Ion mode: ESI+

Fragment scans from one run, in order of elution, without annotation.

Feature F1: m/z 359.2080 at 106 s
intense, 33-100%: 211.1509 / 359.2076 / 97.0804 / 103.0589
moderate, 8-33%: 107.0540 / 109.0806 / 245.1360 / 212.1552 / 79.0576 / 153.0726 / 166.0795
faint, 0-8%: 98.0832 / 131.0552 / 149.0495 / 77.0423 / 165.1450 / 91.0588 / 95.0679 / 223.1541 / 110.0876 / 123.0968 / 125.0772

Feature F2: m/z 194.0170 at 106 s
intense, 33-100%: 165.9843 / 108.0077 / 138.9557 / 136.0251 / 122.0116
moderate, 8-33%: 107.0557 / 194.0152 / 135.0227 / 102.0333 / 109.0094 / 138.9754 / 149.0334 / 137.0309 / 156.9642 / 124.0265 / 133.1216 / 151.0825
faint, 0-8%: 167.9918 / 121.0803 / 135.0420 / 83.9977 / 169.9117

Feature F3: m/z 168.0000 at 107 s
intense, 33-100%: 135.0170 / 136.0275 / 109.0145 / 66.0443
moderate, 8-33%: 90.0385 / 77.0415 / 107.9996 / 65.0430 / 124.0263 / 128.0710 / 71.9349 / 110.0206 / 139.0592 / 166.0605 / 91.0601 / 91.0458 / 93.0615 / 55.9368 / 141.0711 / 115.0570 / 151.0619 / 113.0400

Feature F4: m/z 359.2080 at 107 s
intense, 33-100%: 211.1520 / 359.2066 / 97.0804 / 103.0585 / 245.1375
moderate, 8-33%: 153.0694 / 79.0592 / 109.0811 / 107.0536 / 313.1951 / 212.1544
faint, 0-8%: 130.0710 / 95.0625 / 246.1399 / 131.0525 / 144.0770 / 70.0705 / 131.0602 / 212.0849 / 194.0778 / 165.1459 / 104.0562

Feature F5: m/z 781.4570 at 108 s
intense, 33-100%: 185.1349 / 140.1127 / 136.0809 / 115.0912
moderate, 8-33%: 226.1278 / 186.1373 / 70.0691 / 84.0495 / 86.0996 / 102.0586
faint, 0-8%: 247.1212 / 296.1709 / 578.4338 / 141.1136 / 280.1518 / 137.0867 / 119.0568 / 199.1524 / 101.0744 / 523.2683 / 538.3322 / 560.4224

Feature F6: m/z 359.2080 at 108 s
intense, 33-100%: 359.2073 / 211.1512 / 97.0808 / 103.0585
moderate, 8-33%: 245.1367 / 107.0550 / 212.1531 / 109.0803 / 79.0586 / 130.0703 / 77.0452 / 131.0527 / 153.0731 / 194.0809 / 154.0768
faint, 0-8%: 98.0862 / 70.0692 / 246.1390 / 95.0636 / 199.1325 / 150.1088 / 91.0582

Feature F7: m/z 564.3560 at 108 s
intense, 33-100%: 152.1129
moderate, 8-33%: 215.1451 / 127.0913 / 155.0865 / 153.1156
faint, 0-8%: 265.1986 / 70.0684 / 293.1939 / 96.0474 / 266.2007 / 166.1304 / 169.1385 / 110.0629 / 124.1175 / 71.0765 / 97.0547 / 128.0941 / 272.1674 / 293.2627

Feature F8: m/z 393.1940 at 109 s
intense, 33-100%: 245.1372 / 393.1916 / 103.0585 / 97.0804
moderate, 8-33%: 107.0541 / 131.0539 / 246.1395 / 153.0714 / 79.0581 / 77.0422 / 109.0813
faint, 0-8%: 110.0876 / 199.1290 / 147.0491 / 105.0730 / 104.0635 / 95.0664 / 154.0772 / 302.1349 / 347.1899 / 91.0561 / 121.0675

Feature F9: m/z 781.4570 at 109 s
intense, 33-100%: 185.1344 / 140.1117 / 136.0810
moderate, 8-33%: 226.1273 / 115.0923 / 296.1687 / 70.0690 / 86.1000 / 233.1338 / 578.4268 / 186.1371
faint, 0-8%: 167.1243 / 281.1581 / 246.1321 / 280.1511 / 620.3303 / 137.0824 / 141.1149 / 227.1182 / 249.1655 / 198.1320 / 102.0572

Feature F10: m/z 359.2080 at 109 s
intense, 33-100%: 211.1504 / 359.2074 / 97.0803 / 103.0593
moderate, 8-33%: 107.0545 / 109.0787 / 245.1369 / 79.0577 / 131.0583 / 130.0686
faint, 0-8%: 212.1576 / 168.0888 / 167.0871 / 153.0786 / 313.1914 / 165.1473 / 199.1258 / 153.0686 / 157.0806 / 77.0428 / 268.1530 / 104.0638

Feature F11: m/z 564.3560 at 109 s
intense, 33-100%: 152.1122
moderate, 8-33%: 215.1466 / 127.0917 / 153.1144 / 155.0873
faint, 0-8%: 265.1998 / 70.0679 / 96.0469 / 272.1706 / 110.0628 / 97.0553 / 385.7264 / 156.0861 / 350.2151 / 70.0737 / 285.1445 / 169.1399 / 216.1485 / 293.1955 / 120.0750 / 255.1442 / 128.0826

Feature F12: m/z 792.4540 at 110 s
intense, 33-100%: 185.1348 / 102.0592 / 140.1105 / 84.0487 / 136.0810
moderate, 8-33%: 792.4567 / 454.2257 / 282.2892 / 567.3042 / 115.0921 / 543.2613 / 199.1516 / 529.7686 / 783.4484 / 86.1014 / 141.1115 / 382.6659 / 154.1268 / 736.3998 / 600.2760 / 730.3596 / 486.2042

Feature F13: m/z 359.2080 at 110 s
intense, 33-100%: 359.2095 / 211.1522 / 97.0807 / 103.0595
moderate, 8-33%: 153.0707 / 130.0717 / 79.0575 / 109.0807 / 107.0526 / 131.0512 / 245.1348
faint, 0-8%: 199.1317 / 256.1398 / 105.0748 / 98.0831 / 110.0903 / 115.0636 / 212.1560 / 209.1317 / 224.1579 / 172.1111 / 212.0869

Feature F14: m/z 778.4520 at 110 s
intense, 33-100%: 129.1076 / 102.0595 / 84.0483 / 84.0848 / 136.0787 / 595.3361
moderate, 8-33%: 115.0913 / 280.1530 / 86.1003 / 482.2558 / 226.1123 / 319.1825 / 572.8034 / 282.2903 / 185.1315 / 199.1507 / 226.1243 / 249.1730 / 240.1422 / 758.4008 / 154.1286 / 364.2135

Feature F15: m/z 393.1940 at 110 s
intense, 33-100%: 245.1372 / 393.1931 / 103.0591 / 97.0814
moderate, 8-33%: 131.0542 / 107.0542 / 79.0590 / 246.1387 / 153.0718 / 109.0819
faint, 0-8%: 110.0889 / 154.0792 / 95.0639 / 199.1312 / 302.1357 / 147.0493 / 211.1310 / 155.0901 / 98.0841 / 258.1387 / 104.0636 / 132.0517

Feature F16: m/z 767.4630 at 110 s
intense, 33-100%: 129.1076 / 226.1265 / 136.0801 / 84.0851 / 84.0485 / 115.0921 / 102.0597
moderate, 8-33%: 70.0691 / 249.1697 / 198.1317 / 86.1007 / 620.3299 / 282.2883 / 389.1927 / 247.1196 / 231.1063 / 523.2795 / 258.1496 / 412.2349 / 138.1348 / 240.1446 / 264.1433

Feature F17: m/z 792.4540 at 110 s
intense, 33-100%: 102.0597 / 154.1260 / 185.1340 / 607.8195 / 140.1146 / 84.0503 / 136.0817 / 792.4597
moderate, 8-33%: 567.3066 / 91.0592 / 296.1667 / 688.9235 / 199.1535 / 716.3151 / 784.4075 / 543.2597 / 70.0675 / 496.2719 / 186.1352 / 86.1013 / 703.9200 / 274.1506

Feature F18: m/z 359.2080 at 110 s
intense, 33-100%: 211.1518 / 359.2093 / 97.0798 / 103.0602
moderate, 8-33%: 107.0534 / 245.1328 / 130.0702 / 79.0569 / 153.0708 / 109.0832 / 77.0415 / 110.0893 / 131.0550 / 185.0740 / 199.1313
faint, 0-8%: 212.1502 / 138.0341 / 104.0641 / 95.0630 / 158.0983 / 98.0627 / 104.0517

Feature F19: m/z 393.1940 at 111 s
intense, 33-100%: 245.1365 / 393.1920 / 103.0583 / 97.0795
moderate, 8-33%: 107.0538 / 246.1418 / 109.0795 / 79.0597 / 153.0716 / 131.0522
faint, 0-8%: 110.0892 / 258.1465 / 147.0567 / 154.0799 / 125.0694 / 104.0629 / 108.0580 / 77.0448 / 199.1283 / 172.1154 / 130.0704 / 148.0612

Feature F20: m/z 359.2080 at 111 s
intense, 33-100%: 359.2086 / 211.1520 / 97.0806 / 103.0582
moderate, 8-33%: 109.0804 / 130.0705 / 159.0966 / 107.0560 / 155.0838 / 79.0556 / 110.0899 / 199.1363 / 212.0811 / 313.2026 / 168.0823
faint, 0-8%: 245.1344 / 245.0925 / 212.1590 / 70.0673 / 131.0576 / 196.1202 / 185.0746

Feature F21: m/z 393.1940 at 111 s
intense, 33-100%: 245.1373 / 103.0589 / 393.1949 / 97.0803
moderate, 8-33%: 107.0549 / 109.0815 / 153.0707 / 131.0541
faint, 0-8%: 347.1833 / 246.1371 / 79.0589 / 199.1317 / 110.0876 / 154.0789 / 95.0655 / 93.0748 / 77.0430 / 104.0628 / 147.0507 / 302.1328 / 91.0599 / 105.0771

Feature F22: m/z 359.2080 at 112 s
intense, 33-100%: 97.0809 / 359.2067 / 211.1516 / 103.0589 / 107.0542 / 245.1347
moderate, 8-33%: 109.0783 / 158.0626 / 131.0552 / 79.0588 / 130.0708 / 143.0775 / 77.0426 / 123.0960 / 199.1288
faint, 0-8%: 268.1530 / 186.0979 / 158.1015 / 185.0766 / 153.0725 / 165.1479 / 185.1095

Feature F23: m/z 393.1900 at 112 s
intense, 33-100%: 245.1376 / 103.0585 / 393.1941 / 97.0802
moderate, 8-33%: 107.0546 / 131.0539 / 109.0822 / 77.0426 / 153.0712 / 104.0614 / 110.0872 / 79.0589
faint, 0-8%: 199.1316 / 154.0777 / 91.0588 / 95.0650 / 147.0507 / 108.0533 / 302.1392 / 125.0739 / 258.1431 / 91.0511

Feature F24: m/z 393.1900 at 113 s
intense, 33-100%: 245.1373 / 103.0593 / 97.0803
moderate, 8-33%: 107.0543 / 109.0812 / 131.0512 / 246.1366 / 79.0586 / 153.0723 / 147.0504
faint, 0-8%: 155.0857 / 77.0434 / 199.1338 / 104.0611 / 154.0801 / 142.9789 / 80.0590 / 258.1425 / 302.1429 / 169.1135 / 148.0525 / 110.0908

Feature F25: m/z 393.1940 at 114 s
intense, 33-100%: 245.1357 / 393.1934 / 103.0593 / 97.0810
moderate, 8-33%: 246.1455 / 79.0585 / 107.0533 / 147.0495 / 109.0835 / 153.0723 / 131.0549 / 110.0884
faint, 0-8%: 125.0758 / 200.0961 / 347.1911 / 199.1257 / 105.0737 / 80.0584 / 98.0815 / 104.0628 / 95.0632 / 107.0613

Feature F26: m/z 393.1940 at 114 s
intense, 33-100%: 245.1361 / 393.1936 / 103.0590 / 97.0805
moderate, 8-33%: 107.0535 / 246.1435 / 131.0543 / 153.0701 / 109.0802 / 110.0895 / 79.0592
faint, 0-8%: 95.0653 / 120.0859 / 125.0789 / 149.0658 / 252.1275 / 154.0804 / 169.1087 / 96.0639 / 130.0728 / 210.1232 / 143.0790

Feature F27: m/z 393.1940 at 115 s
intense, 33-100%: 103.0588 / 245.1365 / 393.1931 / 97.0800
moderate, 8-33%: 109.0814 / 130.0660 / 131.0553 / 107.0499 / 79.0591 / 95.0652 / 104.0640 / 110.0645 / 125.0758 / 153.0708 / 200.0943 / 70.0670 / 302.1337 / 93.0761
faint, 0-8%: 170.1010 / 107.0607 / 190.1296 / 318.8803

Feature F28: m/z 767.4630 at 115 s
intense, 33-100%: 129.1068 / 226.1263 / 70.0670 / 136.0801 / 84.0480 / 84.0853 / 185.1348 / 102.0594
moderate, 8-33%: 620.3176 / 198.1272 / 86.1007 / 230.1740 / 91.0577 / 249.1663 / 523.2700 / 115.0928 / 274.1630 / 621.3250 / 389.1875 / 231.1095 / 735.4008 / 282.2887

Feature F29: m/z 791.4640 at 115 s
intense, 33-100%: 154.1293 / 136.0811 / 102.0599 / 199.1537 / 791.4579 / 84.0480 / 156.1365 / 140.1087 / 185.1349
moderate, 8-33%: 607.8084 / 545.2379 / 550.2943 / 247.1108 / 609.3459 / 590.8143 / 482.2544 / 84.0847 / 86.0910 / 199.1156 / 249.1649 / 677.3101 / 153.1493

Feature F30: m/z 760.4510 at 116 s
intense, 33-100%: 226.1264 / 136.0813 / 249.1650 / 115.0911
moderate, 8-33%: 389.1892 / 185.1337 / 231.1051 / 620.3260 / 198.1329 / 247.1136 / 246.1339 / 203.1100 / 169.1391 / 523.2668 / 233.1340 / 282.2853 / 412.2297 / 140.1143 / 153.1063 / 278.1565 / 490.3633 / 202.0963

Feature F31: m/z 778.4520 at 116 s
intense, 33-100%: 129.1057 / 84.0486 / 84.0842 / 136.0789 / 102.0578 / 185.1371
moderate, 8-33%: 140.1135 / 70.0670 / 366.3213 / 306.1553 / 610.1089 / 482.2452 / 115.0900 / 282.2993 / 130.1134 / 551.2860 / 758.4177 / 761.4666 / 625.3638 / 278.1812 / 488.4045 / 199.1492

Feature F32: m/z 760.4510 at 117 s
intense, 33-100%: 115.0907 / 226.1255 / 136.0810 / 102.0601 / 70.0694 / 84.0487
moderate, 8-33%: 247.1171 / 249.1676 / 198.1314 / 86.0988 / 620.3239 / 282.2875 / 389.1897 / 246.1269 / 260.1475 / 344.1748 / 227.1300 / 412.2356 / 689.4591 / 523.2622 / 181.1025 / 185.1359

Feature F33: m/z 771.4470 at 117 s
intense, 33-100%: 115.0919 / 102.0592 / 185.1359 / 84.0487 / 226.1247 / 136.0805
moderate, 8-33%: 70.0698 / 763.3397 / 758.4052 / 140.1156 / 129.1100 / 626.3071 / 507.7572 / 567.2947 / 717.4250 / 282.2893 / 86.0988 / 563.2912 / 548.7666 / 548.2749 / 130.0597 / 548.3759

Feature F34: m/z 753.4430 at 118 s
intense, 33-100%: 185.1367 / 140.1132 / 102.0591 / 84.0495 / 136.0795
moderate, 8-33%: 237.2167 / 518.2717 / 226.1268 / 561.8085 / 349.0992 / 243.1137 / 70.0714 / 86.1015 / 704.3970 / 200.0901 / 115.0889 / 186.1324 / 682.9047 / 227.1382 / 698.3245 / 681.3934 / 679.3655

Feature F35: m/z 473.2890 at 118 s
intense, 33-100%: 144.0857 / 130.0699 / 156.0822
moderate, 8-33%: 188.0772 / 182.0946 / 146.0651 / 142.0600 / 145.0886 / 184.1068 / 154.0705 / 197.1185 / 70.0683 / 209.0996 / 235.1255 / 200.0775 / 196.1199 / 223.1342 / 81.0623 / 215.1035 / 143.0791 / 121.0936 / 271.1326

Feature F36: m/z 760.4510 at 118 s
intense, 33-100%: 115.0916 / 226.1262 / 136.0810
moderate, 8-33%: 102.0586 / 249.1658 / 70.0694 / 198.1308 / 84.0488 / 282.2895 / 169.1400 / 231.1028 / 389.1934 / 86.0980 / 620.3207 / 376.1712 / 246.1323 / 265.2656 / 412.2361 / 184.1244 / 101.0751 / 274.1212 / 413.2305

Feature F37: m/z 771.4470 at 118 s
intense, 33-100%: 185.1324 / 102.0587 / 115.0912 / 136.0791 / 84.0485 / 140.1120
moderate, 8-33%: 226.1249 / 86.1009 / 198.1304 / 70.0709 / 670.3273 / 595.3333 / 607.8763 / 535.2395 / 247.1154 / 116.0906 / 100.1151 / 167.1251 / 669.3010 / 149.1322 / 482.2571 / 558.7900

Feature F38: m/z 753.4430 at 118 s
intense, 33-100%: 140.1134 / 102.0585 / 185.1357 / 84.0493 / 226.1234
moderate, 8-33%: 680.3969 / 261.2309 / 233.1393 / 70.0759 / 70.0667 / 404.2381 / 129.1026 / 115.0899 / 186.1306 / 744.4323 / 254.2607 / 696.8794 / 561.7983 / 626.3433 / 753.4317 / 553.7883 / 84.0790

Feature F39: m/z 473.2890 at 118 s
intense, 33-100%: 144.0847 / 169.0830 / 129.0794
moderate, 8-33%: 146.0620 / 202.0875 / 230.1152 / 183.1019 / 271.1211 / 188.0739 / 100.0406 / 70.0691 / 166.1333 / 243.1221 / 143.0757 / 155.0926 / 215.0896 / 257.1193 / 156.0866 / 154.0745 / 184.1172 / 182.1046 / 97.0743

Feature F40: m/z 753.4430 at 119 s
intense, 33-100%: 185.1354 / 140.1129 / 84.0477 / 102.0590 / 141.1134
moderate, 8-33%: 70.0698 / 226.1265 / 372.1810 / 404.2410 / 115.0912 / 561.8071 / 680.3886 / 517.3264 / 84.0401 / 197.1329 / 753.4382 / 339.2796 / 85.0339 / 548.2972 / 446.2863 / 254.2565 / 640.8461

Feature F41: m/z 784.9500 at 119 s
intense, 33-100%: 140.1122 / 185.1350 / 102.0588
moderate, 8-33%: 84.0494 / 136.0811 / 595.3437 / 703.4136 / 226.1158 / 646.8786 / 138.0924 / 543.2728 / 129.0646 / 86.0997 / 154.1275 / 742.4576 / 543.7980 / 226.1319 / 497.2674 / 115.0929 / 70.0676 / 143.1455 / 199.1293

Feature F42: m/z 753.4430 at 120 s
intense, 33-100%: 185.1352 / 140.1132 / 102.0606 / 84.0468
moderate, 8-33%: 86.1016 / 139.1277 / 70.0701 / 626.3757 / 517.3195 / 680.3967 / 254.2522 / 226.1222 / 115.0905 / 681.4011 / 219.2311 / 620.3278 / 457.2100 / 448.2778 / 674.3946 / 518.7766 / 727.1055 / 120.0847

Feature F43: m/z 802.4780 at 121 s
intense, 33-100%: 199.1509 / 154.1288 / 226.1278
moderate, 8-33%: 115.0908 / 136.0814 / 70.0692 / 84.0486 / 84.0844 / 102.0603 / 200.1520 / 247.1199 / 310.1807
faint, 0-8%: 137.0785 / 264.1416 / 246.1327 / 344.1711 / 153.1439 / 375.2026 / 155.1336 / 181.1034 / 198.1360 / 415.2324

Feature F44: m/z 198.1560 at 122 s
intense, 33-100%: 138.9555
moderate, 8-33%: 115.0586 / 72.9444 / 71.9314 / 120.9475 / 107.0576 / 73.9420 / 103.0603 / 120.9551 / 84.0819
faint, 0-8%: 134.8939 / 168.0868 / 133.0812 / 144.0873 / 142.0664 / 113.9631 / 117.9390 / 120.9594 / 174.0487 / 72.9380 / 133.0389 / 156.9712

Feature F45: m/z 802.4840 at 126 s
intense, 33-100%: 199.1503 / 154.1281 / 226.1243 / 115.0899
moderate, 8-33%: 136.0825 / 84.0850 / 310.1815 / 84.0511 / 247.1157 / 153.1467 / 198.1278 / 704.3806 / 70.0676 / 470.2334
faint, 0-8%: 599.8622 / 639.4026 / 181.1486 / 498.2633 / 138.0768 / 334.1682 / 603.3279 / 744.9164

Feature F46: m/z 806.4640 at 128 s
intense, 33-100%: 185.1359 / 140.1125 / 84.0471 / 102.0595
moderate, 8-33%: 136.0811 / 806.4666 / 797.9589 / 115.0922 / 226.1227 / 600.8152 / 595.3239 / 86.1016 / 792.4471 / 769.3858 / 759.4464 / 493.7392 / 572.5645 / 557.2870 / 263.1282 / 593.8026 / 103.0629 / 724.9315

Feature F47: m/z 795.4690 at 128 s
intense, 33-100%: 185.1353 / 140.1124 / 226.1258
moderate, 8-33%: 136.0795 / 70.0683 / 115.0916 / 296.1707 / 84.0483 / 198.1341 / 389.2036 / 186.1395 / 102.0575 / 116.0719 / 672.4032 / 100.0746 / 585.3808
faint, 0-8%: 412.3118 / 708.4359 / 154.1273 / 247.1177 / 579.4343 / 432.2322

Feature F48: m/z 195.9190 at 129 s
intense, 33-100%: 138.9542
moderate, 8-33%: 147.0982 / 91.0607 / 127.0549 / 72.9419 / 156.9682 / 138.9888 / 153.9614 / 128.0631 / 132.0680 / 71.9312 / 70.0454 / 168.0827 / 153.0529 / 166.0709
faint, 0-8%: 120.9431 / 117.0582 / 181.1151 / 145.0732 / 134.0893 / 94.9980 / 122.0073

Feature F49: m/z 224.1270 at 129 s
intense, 33-100%: 115.0594 / 224.1264 / 143.0657 / 209.0999 / 183.0970 / 208.0945
moderate, 8-33%: 142.0690 / 129.0790 / 168.0764 / 116.0539 / 155.0710 / 130.0696 / 141.0628 / 182.0908 / 140.0559 / 117.0626 / 128.0639 / 156.0887 / 154.0683 / 181.0828 / 114.0495 / 169.0782

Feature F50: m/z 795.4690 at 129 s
intense, 33-100%: 185.1347 / 140.1112 / 136.0802 / 226.1264 / 115.0922
moderate, 8-33%: 70.0687 / 198.1342 / 296.1671 / 620.3334 / 688.9116 / 247.1138 / 759.5060 / 139.1249 / 578.4204 / 389.2065 / 84.0494 / 186.1394 / 233.1317
faint, 0-8%: 560.4128 / 579.2876 / 650.3530 / 735.3510

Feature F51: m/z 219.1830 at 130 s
intense, 33-100%: 203.1477 / 105.0749 / 119.0924 / 145.1070 / 133.1066 / 120.0976
moderate, 8-33%: 131.0894 / 204.1556 / 188.1272 / 219.1810 / 115.0591 / 130.0807 / 117.0744 / 135.1199 / 103.0633 / 153.0729 / 128.0631 / 91.0630 / 142.0855 / 160.1245 / 128.0714 / 123.9008

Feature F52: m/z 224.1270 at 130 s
intense, 33-100%: 115.0582 / 224.1259 / 143.0675 / 142.0641 / 183.0980
moderate, 8-33%: 182.0902 / 168.0735 / 209.1022 / 129.0721 / 208.0957 / 130.0717 / 181.0816 / 128.0656 / 141.0624 / 116.0574 / 155.0706 / 140.0552 / 117.0607 / 156.0881 / 154.0696 / 167.0747
faint, 0-8%: 89.0413

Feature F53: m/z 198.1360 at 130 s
intense, 33-100%: 91.0581 / 138.9581
moderate, 8-33%: 156.9754 / 132.0331 / 127.0619 / 115.0556 / 128.0640 / 89.9442 / 71.9364
faint, 0-8%: 139.9567 / 154.0789 / 92.0626 / 103.0604 / 109.0816 / 110.1068 / 78.9873 / 85.0321 / 113.9640 / 120.9486 / 122.9426 / 154.0539 / 165.0747

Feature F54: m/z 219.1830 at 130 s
intense, 33-100%: 119.0898 / 105.0745 / 91.0587 / 133.1065 / 203.1503 / 145.1069 / 121.1049 / 128.0660 / 147.1211 / 131.0900 / 117.0732 / 187.1209 / 219.1799 / 129.0769 / 130.0794 / 161.1381
moderate, 8-33%: 147.0858 / 79.0570 / 175.1199 / 115.0598 / 77.0448 / 93.0768

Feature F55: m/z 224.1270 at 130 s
intense, 33-100%: 115.0592 / 224.1264 / 143.0674 / 142.0680
moderate, 8-33%: 182.0896 / 117.0612 / 208.0941 / 209.1002 / 129.0730 / 168.0739 / 116.0580 / 156.0878 / 183.0980 / 130.0720 / 154.0686 / 128.0647 / 141.0632 / 155.0679 / 140.0552
faint, 0-8%: 144.0692 / 181.0862 / 103.0570

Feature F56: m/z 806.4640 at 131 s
intense, 33-100%: 140.1124 / 185.1322 / 84.0494 / 102.0592 / 136.0828
moderate, 8-33%: 557.2752 / 543.7805 / 199.1163 / 167.1243 / 297.1560 / 758.4112 / 797.9850 / 115.0941 / 600.8175 / 226.1337 / 331.1721 / 282.2863 / 433.3130 / 696.3520 / 319.1765 / 610.3046 / 181.1003

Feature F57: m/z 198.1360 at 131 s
intense, 33-100%: 91.0585
moderate, 8-33%: 138.9573 / 89.9421 / 120.9593
faint, 0-8%: 132.0956 / 153.0849 / 180.0885 / 156.9707 / 72.9417 / 115.0619 / 128.0625 / 127.0556 / 71.9274 / 92.0619 / 120.9439 / 122.9499 / 117.9335 / 155.0880 / 78.9910 / 83.0531 / 139.0033 / 59.9385

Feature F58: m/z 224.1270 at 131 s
intense, 33-100%: 115.0587 / 224.1267 / 143.0688 / 182.0875 / 142.0626
moderate, 8-33%: 181.0823 / 156.0822 / 116.0538 / 117.0636 / 130.0680 / 140.0560 / 183.0973 / 156.0959 / 141.0633 / 168.0733 / 208.0938 / 209.1033 / 89.0409 / 128.0556 / 197.1123 / 155.0790 / 128.0699

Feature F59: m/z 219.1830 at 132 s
intense, 33-100%: 203.1498 / 91.0592 / 105.0741 / 133.1079 / 119.0913 / 131.0901 / 129.0728 / 187.1160
moderate, 8-33%: 219.1803 / 121.1061 / 141.0746 / 145.1076 / 109.0680 / 79.0584 / 107.0913 / 204.1563 / 155.0902 / 173.1028 / 144.0977 / 77.0422 / 117.0742 / 161.1031

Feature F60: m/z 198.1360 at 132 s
intense, 33-100%: 91.0582 / 72.9405
moderate, 8-33%: 92.0573 / 138.9568 / 63.0254 / 184.0793 / 89.9443 / 92.0687 / 166.0776 / 117.9677 / 130.0722 / 165.0671
faint, 0-8%: 152.0544 / 102.0460 / 115.9717 / 155.0742 / 156.9601 / 180.0853 / 165.0818 / 136.8751 / 140.9575 / 98.9689

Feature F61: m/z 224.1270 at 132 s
intense, 33-100%: 224.1259 / 208.0928 / 143.0666 / 115.0593 / 182.0907 / 155.0669
moderate, 8-33%: 168.0781 / 114.0471 / 130.0582 / 183.0936 / 140.0540 / 142.0556 / 116.0514 / 156.0898 / 181.0754 / 129.0710 / 89.0437 / 195.0924 / 184.1043 / 97.9744 / 142.0692 / 168.0657

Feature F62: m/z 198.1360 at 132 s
intense, 33-100%: 91.0581 / 138.9559
moderate, 8-33%: 121.1067 / 156.9662 / 120.9471 / 128.0687 / 65.0429 / 72.9455 / 112.9782 / 139.9566 / 116.9862
faint, 0-8%: 140.9639 / 130.0696 / 120.9589 / 94.9963 / 168.0924 / 79.0602 / 107.9573 / 143.0886 / 156.0881 / 121.9625 / 179.0043

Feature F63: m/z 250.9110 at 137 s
intense, 33-100%: 149.9110 / 150.9192 / 132.9050
moderate, 8-33%: 91.0573 / 192.9900 / 191.0184 / 167.9235 / 175.9843 / 151.9003 / 130.0733 / 141.0786 / 139.9689 / 200.9144 / 169.1015
faint, 0-8%: 168.0702 / 165.0716 / 180.0811 / 128.0635 / 152.9157 / 194.9870 / 223.1214 / 131.0806
